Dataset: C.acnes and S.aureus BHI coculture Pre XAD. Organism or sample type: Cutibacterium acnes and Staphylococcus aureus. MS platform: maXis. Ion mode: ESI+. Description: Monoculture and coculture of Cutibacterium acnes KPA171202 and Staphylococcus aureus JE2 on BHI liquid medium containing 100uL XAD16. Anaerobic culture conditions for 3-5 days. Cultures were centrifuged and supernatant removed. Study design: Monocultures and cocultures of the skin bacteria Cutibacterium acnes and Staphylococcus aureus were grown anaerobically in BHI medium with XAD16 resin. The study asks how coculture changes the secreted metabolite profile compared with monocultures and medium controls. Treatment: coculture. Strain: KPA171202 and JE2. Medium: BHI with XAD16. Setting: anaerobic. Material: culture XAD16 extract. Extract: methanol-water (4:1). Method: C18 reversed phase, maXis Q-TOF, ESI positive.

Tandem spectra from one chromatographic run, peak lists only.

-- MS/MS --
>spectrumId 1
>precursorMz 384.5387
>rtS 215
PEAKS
363.1822 <60>
345.1713 <11>
315.1581 <32>
314.1727 <10>
301.1558 <10>
296.1650 <21>
267.1301 <12>
266.1273 <100>
259.1386 <60>
249.1004 <27>
237.1281 <19>
235.1210 <40>
217.1208 <47>
209.0935 <10>
208.1109 <10>
207.1262 <19>
199.1099 <20>
183.1513 <24>
181.0997 <9>
155.0940 <43>
110.0731 <81>
101.0725 <21>

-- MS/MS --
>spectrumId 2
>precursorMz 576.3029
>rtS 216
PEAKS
576.3033 <14>
574.3129 <4>
573.3132 <11>
500.2379 <7>
468.2469 <4>
420.2230 <6>
419.7191 <11>
405.7213 <8>
364.1802 <4>
363.1789 <23>
315.1725 <18>
314.1716 <100>
266.1266 <21>
259.1378 <4>
249.1005 <5>
235.1207 <14>
218.1223 <5>
217.1193 <46>
195.1133 <4>
183.1513 <4>
155.0932 <7>
110.0733 <6>

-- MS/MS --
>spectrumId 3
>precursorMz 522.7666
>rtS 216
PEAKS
501.2328 <8>
484.2009 <11>
472.2391 <27>
444.2423 <13>
373.1692 <18>
356.1828 <7>
333.1477 <15>
332.1454 <100>
314.1328 <14>
245.0761 <10>
242.1528 <25>
240.1347 <17>
239.1518 <9>
235.0934 <40>
225.1249 <9>
185.0931 <24>
183.1542 <6>
157.0974 <15>
148.0613 <20>
131.1191 <14>
130.0513 <6>
129.1040 <16>

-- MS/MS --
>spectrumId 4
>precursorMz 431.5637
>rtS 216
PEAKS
417.2283 <19>
416.2249 <100>
413.1623 <31>
399.2000 <23>
388.6681 <30>
388.1664 <67>
374.1722 <18>
332.6537 <30>
314.1707 <22>
310.1422 <29>
303.1782 <23>
296.1601 <24>
285.1018 <32>
260.1221 <23>
235.1226 <17>
221.1070 <21>
217.1192 <64>
214.1214 <18>
175.1217 <20>
171.0772 <25>
155.0849 <20>
110.0733 <19>

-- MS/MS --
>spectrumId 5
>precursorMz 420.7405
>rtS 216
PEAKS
247.1207 <28>
244.1666 <14>
244.1333 <18>
226.1590 <39>
226.1221 <15>
219.1255 <16>
217.1214 <84>
209.0931 <14>
203.1051 <21>
199.1116 <20>
197.1310 <13>
187.1110 <13>
185.1312 <19>
171.0779 <13>
157.1367 <92>
136.0772 <19>
130.1068 <13>
129.1034 <100>
127.0894 <17>
120.0787 <13>
110.0726 <24>
102.0565 <13>

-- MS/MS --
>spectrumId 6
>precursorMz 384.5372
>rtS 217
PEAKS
363.1765 <51>
345.1736 <9>
315.1542 <24>
314.1727 <9>
301.1455 <9>
296.1611 <17>
267.1299 <13>
266.1282 <99>
259.1364 <47>
252.1500 <13>
249.1016 <28>
237.1295 <16>
235.1209 <47>
217.1187 <46>
208.1106 <9>
207.1267 <22>
199.1121 <18>
183.1517 <27>
181.0997 <10>
155.0951 <50>
110.0725 <100>
101.0724 <28>

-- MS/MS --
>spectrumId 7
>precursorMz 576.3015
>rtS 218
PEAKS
574.3151 <4>
573.2970 <10>
545.3224 <4>
500.2324 <8>
420.2249 <5>
419.7121 <8>
405.7134 <7>
363.1757 <24>
316.1709 <5>
315.1674 <23>
314.1702 <100>
266.1214 <26>
259.1356 <6>
249.0965 <5>
235.1165 <18>
218.1201 <6>
217.1179 <57>
195.1095 <5>
183.1467 <5>
155.0915 <10>
110.0722 <11>
101.0708 <4>

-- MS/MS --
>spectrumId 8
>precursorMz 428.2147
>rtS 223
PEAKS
397.1620 <56>
380.6670 <37>
380.1654 <100>
366.1696 <26>
363.1739 <37>
324.6528 <39>
316.1368 <16>
314.1667 <24>
302.1426 <37>
296.1559 <30>
269.1047 <75>
266.1242 <29>
252.0786 <19>
241.1106 <15>
235.1173 <26>
217.1166 <68>
199.1053 <17>
183.1480 <24>
166.0617 <16>
155.0869 <17>
110.0722 <29>
101.0725 <17>

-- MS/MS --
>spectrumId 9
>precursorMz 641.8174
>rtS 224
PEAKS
631.2766 <4>
573.3041 <8>
533.7517 <4>
485.7287 <5>
485.2290 <9>
471.2307 <5>
428.6879 <4>
398.1633 <3>
397.1619 <13>
391.1680 <3>
380.6688 <6>
380.1651 <14>
363.1758 <12>
315.1682 <17>
314.1671 <100>
269.1034 <19>
266.1222 <4>
252.0771 <3>
235.1166 <7>
218.1191 <4>
217.1167 <41>
195.1107 <4>

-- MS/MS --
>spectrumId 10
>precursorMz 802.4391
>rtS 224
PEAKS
802.4374 <51>
603.3074 <4>
560.3238 <6>
559.3196 <21>
531.3257 <5>
505.2469 <9>
504.2425 <34>
462.2682 <2>
460.2531 <3>
407.1918 <6>
396.2584 <4>
299.2072 <10>
281.1978 <4>
261.1244 <8>
245.1326 <12>
244.1290 <100>
233.1298 <4>
227.1009 <2>
183.1489 <2>
181.1355 <3>
147.0769 <4>

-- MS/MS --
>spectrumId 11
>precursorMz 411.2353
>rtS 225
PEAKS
357.2229 <3>
244.1362 <6>
227.1142 <12>
214.1258 <10>
213.1221 <100>
203.1019 <10>
199.1399 <3>
185.1634 <8>
171.1485 <8>
136.0740 <4>
129.1021 <4>
120.0818 <3>
116.0706 <10>
110.0705 <2>

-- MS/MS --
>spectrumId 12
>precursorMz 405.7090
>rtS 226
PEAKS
391.1913 <7>
387.1956 <9>
369.1866 <5>
292.1264 <7>
260.1232 <5>
258.1565 <5>
257.1631 <5>
245.1255 <13>
244.1268 <77>
240.1332 <10>
239.1460 <11>
227.1014 <10>
222.1215 <4>
181.0959 <16>
147.0760 <17>
147.0456 <13>
137.0787 <9>
136.0748 <100>
130.0477 <7>
129.1007 <14>
120.0785 <6>
119.0466 <8>

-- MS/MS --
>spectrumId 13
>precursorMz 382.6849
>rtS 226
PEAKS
277.0793 <5>
264.1258 <7>
259.0682 <12>
245.1573 <11>
245.1208 <10>
244.1584 <100>
226.1483 <15>
217.1273 <32>
213.0805 <10>
196.0559 <29>
195.0712 <30>
185.0868 <12>
178.0454 <16>
173.0879 <13>
167.0765 <38>
147.1090 <19>
139.0836 <5>
130.0835 <7>
129.0993 <11>
120.0793 <6>
110.0694 <5>
102.0533 <6>

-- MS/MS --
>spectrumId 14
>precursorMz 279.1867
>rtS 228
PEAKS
270.1845 <7>
267.1841 <5>
263.1799 <7>
257.1721 <5>
256.1686 <26>
238.1563 <6>
231.1566 <7>
230.1526 <45>
228.1743 <6>
227.1418 <5>
213.1257 <4>
212.1419 <15>
210.1629 <14>
197.1667 <6>
195.1142 <5>
185.1674 <6>
185.1333 <4>
183.1514 <9>
181.1339 <5>
130.1064 <7>
129.1041 <100>
116.0723 <54>

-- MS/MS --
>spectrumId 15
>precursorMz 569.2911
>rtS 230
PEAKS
556.2795 <39>
555.2673 <100>
497.2547 <57>
496.7546 <79>
442.2299 <39>
438.2277 <25>
416.1279 <22>
411.7343 <41>
381.1961 <22>
353.2112 <42>
329.1768 <26>
278.1405 <32>
268.1324 <28>
244.1420 <20>
244.1096 <28>
186.1256 <24>
183.1523 <73>
177.0963 <29>
171.0769 <94>
155.0838 <42>
143.0821 <36>
129.1021 <36>

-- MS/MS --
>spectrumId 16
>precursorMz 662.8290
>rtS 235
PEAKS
614.3439 <15>
605.8337 <21>
605.7855 <19>
605.3347 <33>
605.2794 <31>
591.3342 <18>
548.3186 <12>
547.8115 <15>
547.7579 <13>
494.3037 <16>
475.1946 <19>
475.1594 <18>
346.1393 <32>
253.1363 <30>
245.0839 <28>
235.1265 <20>
231.1063 <55>
203.1079 <100>
168.0696 <12>
140.0741 <12>
116.0727 <27>
110.0746 <40>

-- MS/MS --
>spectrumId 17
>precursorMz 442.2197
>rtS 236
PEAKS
253.1422 <37>
251.1622 <18>
245.0882 <72>
244.1360 <18>
235.1331 <43>
231.1091 <25>
227.0791 <32>
226.1323 <17>
217.0931 <74>
203.1117 <100>
199.0813 <32>
185.0998 <25>
181.0693 <29>
168.0738 <21>
166.0687 <13>
156.0851 <22>
140.0759 <37>
129.1082 <37>
116.0764 <49>
110.0760 <82>
102.0601 <34>
101.0749 <14>

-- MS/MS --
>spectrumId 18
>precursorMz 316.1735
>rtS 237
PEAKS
274.1424 <2>
273.1407 <14>
272.1382 <100>
255.1127 <9>
229.1558 <10>
227.1174 <6>
213.0910 <12>
200.1539 <13>
195.0798 <3>
183.1274 <8>
157.1108 <4>
112.0894 <5>
104.0555 <3>
102.0947 <2>

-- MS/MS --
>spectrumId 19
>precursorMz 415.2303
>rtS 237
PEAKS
389.2181 <76>
326.1652 <26>
325.2115 <23>
320.1551 <28>
279.1807 <32>
261.1258 <30>
244.1319 <56>
233.1320 <24>
229.1253 <22>
227.1019 <88>
226.1528 <79>
223.1556 <24>
197.1265 <41>
187.1021 <36>
183.1500 <34>
169.1321 <50>
155.0878 <24>
136.0726 <42>
129.0986 <62>
116.0819 <89>
116.0660 <100>
110.0688 <26>

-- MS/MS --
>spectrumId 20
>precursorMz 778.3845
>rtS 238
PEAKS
592.3344 <11>
592.2768 <14>
537.3436 <8>
512.2344 <14>
511.2652 <41>
511.2247 <51>
455.2456 <20>
455.2092 <22>
454.2401 <89>
454.2075 <100>
422.2216 <17>
394.2528 <13>
394.2261 <13>
357.1866 <27>
357.1660 <25>
325.1612 <17>
268.1385 <12>
244.1360 <27>
187.1131 <17>
183.1537 <7>
155.0850 <29>
127.0899 <16>

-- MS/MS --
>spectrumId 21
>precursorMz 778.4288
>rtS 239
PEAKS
592.3193 <14>
592.2606 <5>
537.3823 <8>
535.2949 <5>
512.2602 <14>
511.2592 <49>
456.2439 <5>
455.2413 <23>
454.2364 <100>
440.2572 <7>
422.2453 <17>
394.2517 <13>
358.1840 <5>
357.1838 <28>
325.1577 <13>
268.1342 <10>
244.1325 <26>
212.1065 <5>
187.1093 <13>
183.1491 <5>
155.0830 <23>
127.0862 <12>

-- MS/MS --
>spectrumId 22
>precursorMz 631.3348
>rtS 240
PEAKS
484.2518 <3>
456.2555 <2>
392.1964 <2>
391.1933 <9>
387.1981 <8>
369.1880 <8>
359.2035 <3>
337.1838 <3>
245.1290 <14>
244.1267 <100>
240.1316 <8>
227.1012 <7>
222.1209 <3>
217.1292 <3>
147.0749 <15>
130.0479 <2>
129.1005 <5>

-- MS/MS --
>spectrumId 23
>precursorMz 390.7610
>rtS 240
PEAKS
341.2765 <18>
341.2220 <15>
244.1428 <100>
244.1069 <73>
227.1125 <19>
227.0889 <16>
211.1524 <15>
211.1214 <15>
197.1755 <14>
197.1437 <18>
187.1186 <22>
187.0908 <14>
183.1593 <23>
183.1318 <15>
181.1436 <19>
181.1170 <16>
155.0887 <19>
155.0692 <15>
147.0832 <40>
147.0635 <34>
127.0924 <17>
127.0757 <15>

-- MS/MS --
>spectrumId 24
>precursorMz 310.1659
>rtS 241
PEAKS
300.1631 <5>
246.1613 <2>
246.1277 <2>
245.1617 <15>
245.1241 <13>
244.1598 <100>
227.1372 <3>
226.1503 <15>
218.1311 <5>
217.1281 <34>
209.1227 <3>
181.0940 <2>
148.1117 <2>
147.1091 <22>
130.0830 <7>
129.0991 <10>
120.0779 <7>
104.0495 <11>

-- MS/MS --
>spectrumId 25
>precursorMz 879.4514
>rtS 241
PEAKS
879.4543 <100>
722.3849 <6>
721.3799 <13>
693.3525 <7>
524.2814 <3>
523.2824 <10>
512.2483 <12>
511.2438 <45>
505.2743 <4>
456.2269 <4>
455.2273 <20>
454.2245 <85>
426.2292 <4>
408.2266 <3>
357.1729 <11>
341.2160 <4>
325.1530 <5>
268.1270 <4>
256.1283 <4>
187.1083 <5>
183.1489 <4>
155.0819 <8>

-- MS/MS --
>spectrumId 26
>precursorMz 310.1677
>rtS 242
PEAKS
300.1705 <6>
246.1324 <2>
245.1668 <14>
245.1290 <12>
244.1653 <100>
227.1424 <4>
226.1536 <15>
218.1368 <5>
217.1318 <31>
209.1283 <3>
147.1107 <24>
130.0860 <9>
129.1014 <11>
120.0806 <10>
104.0527 <12>

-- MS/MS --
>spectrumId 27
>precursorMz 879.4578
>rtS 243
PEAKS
879.4529 <70>
722.3935 <6>
721.3864 <12>
693.3516 <8>
523.2850 <13>
512.2513 <12>
511.2504 <54>
505.2774 <6>
456.2327 <5>
455.2339 <23>
454.2298 <100>
426.2315 <5>
358.1843 <4>
357.1755 <15>
341.2156 <5>
325.1517 <7>
268.1295 <7>
244.1308 <6>
187.1084 <7>
183.1485 <6>
155.0830 <9>
127.0875 <5>

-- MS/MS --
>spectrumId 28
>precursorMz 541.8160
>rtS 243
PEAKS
530.2952 <7>
512.2816 <4>
431.2284 <3>
303.1308 <3>
245.1313 <13>
244.1295 <100>
227.1033 <16>
226.1517 <5>
226.1289 <3>
217.1213 <9>
216.1330 <8>
216.0966 <8>
198.1213 <3>
197.1256 <4>
171.0735 <3>
169.1324 <6>
147.0754 <20>
136.0764 <4>
130.0494 <4>
129.1009 <8>
116.0700 <9>
110.0715 <6>

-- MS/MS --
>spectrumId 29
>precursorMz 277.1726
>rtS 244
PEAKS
264.2115 <7>
245.1394 <5>
244.1311 <39>
227.1044 <24>
212.1499 <16>
211.1472 <100>
210.1557 <3>
198.1299 <5>
197.1275 <17>
194.1216 <3>
184.1539 <9>
183.1502 <72>
170.1413 <3>
169.1352 <34>
147.0778 <21>
136.0732 <4>
130.0521 <23>
129.1011 <7>
126.0573 <3>
120.0818 <7>
115.0875 <4>
98.0614 <3>

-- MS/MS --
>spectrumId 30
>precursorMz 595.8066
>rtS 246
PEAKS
555.2820 <21>
537.2708 <17>
527.2941 <17>
494.2692 <43>
493.7686 <75>
484.7636 <17>
433.2543 <22>
432.2516 <100>
414.2377 <18>
284.1641 <16>
272.1286 <88>
270.1490 <24>
244.1336 <33>
242.1565 <17>
205.1013 <24>
177.1048 <99>
171.0791 <94>
163.1106 <38>
145.1002 <25>
143.0836 <20>
128.0720 <23>
120.0836 <44>
